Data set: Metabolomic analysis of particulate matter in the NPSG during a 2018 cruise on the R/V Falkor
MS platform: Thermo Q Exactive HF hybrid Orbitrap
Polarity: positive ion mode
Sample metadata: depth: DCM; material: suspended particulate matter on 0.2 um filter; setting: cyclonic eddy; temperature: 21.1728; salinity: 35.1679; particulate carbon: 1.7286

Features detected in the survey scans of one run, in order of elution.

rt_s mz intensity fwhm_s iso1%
662 294.155 4.7e4 58 -
662 253.180 4.4e4 50 -
662 228.131 4.4e4 21 -
662 226.108 4.3e4 75 -
662 271.116 4.3e4 62 -
662 318.155 4.3e4 32 -
662 225.123 3.9e4 11 -
662 89.108 3.7e4 37 -
662 272.186 3.3e4 12 -
662 93.041 3.3e4 8 -
662 86.072 3.2e4 9 -
663 168.044 1.0e5 202 -
663 246.170 9.9e4 210 -
663 175.083 4.8e4 8 -
663 354.099 4.4e4 23 -
663 100.087 4.1e4 9 -
663 172.116 3.2e4 10 -
664 96.089 4.3e4 40 -
664 153.033 4.0e4 9 -
664 152.047 3.7e4 24 -
665 301.165 7.5e4 297 -
665 156.983 4.2e4 5 -
665 145.935 3.6e4 10 -
666 94.546 2.0e5 16 -
666 154.123 5.1e4 200 -
666 198.149 5.1e4 94 -
666 346.186 3.9e4 9 -
666 273.170 3.2e4 5 -
667 209.154 5.1e4 205 -
667 162.076 4.6e4 10 -
667 167.143 4.4e4 112 -
667 249.185 4.4e4 38 -
667 304.212 3.9e4 25 -
667 214.144 3.9e4 6 -
667 329.158 3.8e4 60 -
667 222.149 3.7e4 16 -
667 71.050 3.4e4 6 -
668 131.082 3.5e4 21 -
669 302.160 6.0e4 215 -
669 203.092 4.6e4 67 -
